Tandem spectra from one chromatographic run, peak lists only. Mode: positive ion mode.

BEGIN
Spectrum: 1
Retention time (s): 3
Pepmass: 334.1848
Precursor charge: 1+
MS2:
99.126 <22>
101.062 <34>
113.111 <24>
115.088 <19>
121.160 <6>
123.063 <8>
141.160 <15>
149.037 <21>
155.183 <12>
157.105 <23>
167.125 <12>
169.181 <33>
171.171 <38>
204.127 <8>
266.988 <8>
271.002 <7>
276.248 <7>
283.147 <6>
299.299 <25>
306.275 <8>
316.263 <45>
317.205 <100>
END

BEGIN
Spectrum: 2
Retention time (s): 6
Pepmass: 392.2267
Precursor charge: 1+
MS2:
97.086 <20>
99.127 <21>
101.139 <10>
111.141 <13>
113.121 <25>
115.050 <14>
123.085 <10>
125.053 <11>
137.153 <7>
157.026 <22>
171.184 <10>
262.227 <11>
280.174 <7>
325.258 <6>
329.281 <11>
332.258 <13>
341.153 <10>
356.242 <13>
357.204 <34>
373.453 <11>
374.307 <63>
375.196 <100>
END

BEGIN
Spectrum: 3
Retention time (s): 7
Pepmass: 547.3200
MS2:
255.195 <10>
287.139 <11>
329.042 <13>
359.256 <14>
361.055 <11>
417.223 <70>
427.231 <20>
433.285 <11>
443.305 <10>
459.315 <16>
470.289 <14>
471.300 <10>
486.588 <10>
487.248 <36>
489.174 <18>
503.428 <13>
511.305 <18>
512.290 <45>
515.321 <12>
528.646 <32>
529.389 <100>
530.268 <59>
END

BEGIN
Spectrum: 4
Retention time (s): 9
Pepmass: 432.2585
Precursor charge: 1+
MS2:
98.970 <4>
137.097 <5>
303.296 <5>
313.165 <5>
319.215 <5>
320.996 <9>
322.832 <4>
345.160 <9>
373.234 <13>
375.072 <7>
387.159 <8>
389.142 <4>
397.189 <8>
398.213 <17>
415.183 <61>
416.204 <100>
425.304 <4>
END

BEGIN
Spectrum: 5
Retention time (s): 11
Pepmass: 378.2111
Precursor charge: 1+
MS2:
95.099 <14>
97.113 <32>
99.093 <49>
101.103 <15>
109.125 <9>
111.088 <22>
113.062 <26>
115.010 <31>
123.105 <19>
137.168 <8>
141.164 <20>
157.127 <33>
159.131 <7>
191.133 <9>
231.012 <8>
248.185 <24>
318.289 <15>
320.196 <7>
343.300 <19>
360.248 <51>
361.197 <78>
378.211 <100>
END

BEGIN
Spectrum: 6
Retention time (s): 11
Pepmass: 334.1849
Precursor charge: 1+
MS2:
101.068 <39>
109.143 <10>
111.053 <13>
113.064 <16>
115.094 <25>
123.076 <14>
125.138 <7>
127.167 <8>
149.072 <15>
155.199 <8>
157.025 <15>
167.148 <14>
169.115 <20>
171.139 <28>
204.197 <7>
215.174 <11>
274.205 <10>
288.161 <7>
298.229 <8>
299.187 <11>
316.269 <55>
317.197 <100>
END

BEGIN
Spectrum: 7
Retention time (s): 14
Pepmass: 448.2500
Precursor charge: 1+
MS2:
97.049 <13>
99.129 <18>
101.121 <9>
109.066 <8>
111.103 <11>
113.043 <14>
115.069 <16>
123.123 <15>
125.112 <8>
141.136 <13>
157.077 <11>
169.112 <27>
204.145 <9>
301.285 <9>
318.191 <28>
371.183 <14>
381.326 <7>
385.154 <11>
388.136 <7>
397.142 <9>
413.224 <28>
431.237 <100>
END

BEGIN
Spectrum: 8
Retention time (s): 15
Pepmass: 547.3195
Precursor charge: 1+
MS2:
285.251 <15>
327.185 <13>
341.343 <22>
343.280 <12>
359.212 <12>
415.333 <17>
417.319 <75>
427.231 <17>
449.338 <18>
453.285 <13>
459.406 <15>
487.320 <34>
489.386 <27>
501.300 <12>
503.472 <14>
511.350 <15>
512.424 <46>
515.394 <14>
528.716 <42>
529.416 <100>
530.279 <96>
538.678 <18>
END

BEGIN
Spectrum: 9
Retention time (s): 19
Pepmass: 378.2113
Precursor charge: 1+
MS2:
95.074 <12>
99.048 <65>
101.086 <29>
111.098 <30>
113.118 <25>
115.043 <48>
123.072 <34>
131.135 <12>
137.136 <14>
139.087 <11>
141.169 <25>
153.108 <15>
157.117 <23>
173.199 <11>
231.177 <16>
248.139 <44>
290.290 <10>
318.370 <13>
332.346 <14>
343.192 <24>
360.215 <74>
361.145 <100>
END

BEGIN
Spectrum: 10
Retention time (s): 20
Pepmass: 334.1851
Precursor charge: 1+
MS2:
95.128 <11>
97.129 <34>
101.078 <30>
109.132 <17>
113.135 <13>
115.114 <19>
123.110 <13>
141.099 <12>
149.164 <14>
157.128 <21>
167.118 <17>
169.208 <34>
171.127 <22>
187.074 <9>
257.143 <9>
259.099 <10>
267.229 <8>
271.177 <9>
289.222 <8>
299.371 <8>
316.284 <39>
317.193 <100>
END

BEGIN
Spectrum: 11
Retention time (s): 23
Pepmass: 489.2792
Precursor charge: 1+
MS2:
123.070 <6>
255.127 <7>
269.122 <8>
285.196 <8>
329.026 <7>
359.189 <15>
369.200 <9>
389.231 <8>
401.046 <19>
412.333 <8>
415.193 <7>
429.135 <17>
443.273 <13>
444.262 <6>
445.194 <10>
454.270 <20>
457.444 <7>
471.244 <100>
472.211 <73>
477.979 <7>
480.755 <61>
483.538 <9>
END

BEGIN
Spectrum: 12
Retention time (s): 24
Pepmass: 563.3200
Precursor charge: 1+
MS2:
259.287 <13>
307.134 <18>
317.216 <12>
319.270 <14>
363.286 <15>
389.049 <15>
417.414 <16>
419.267 <14>
432.778 <18>
433.384 <48>
459.371 <12>
465.086 <20>
475.190 <23>
486.510 <12>
489.311 <21>
503.287 <44>
505.393 <27>
519.326 <15>
527.222 <26>
528.293 <38>
545.301 <100>
546.339 <62>
END

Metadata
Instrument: LTQ Velos ETD
Preparation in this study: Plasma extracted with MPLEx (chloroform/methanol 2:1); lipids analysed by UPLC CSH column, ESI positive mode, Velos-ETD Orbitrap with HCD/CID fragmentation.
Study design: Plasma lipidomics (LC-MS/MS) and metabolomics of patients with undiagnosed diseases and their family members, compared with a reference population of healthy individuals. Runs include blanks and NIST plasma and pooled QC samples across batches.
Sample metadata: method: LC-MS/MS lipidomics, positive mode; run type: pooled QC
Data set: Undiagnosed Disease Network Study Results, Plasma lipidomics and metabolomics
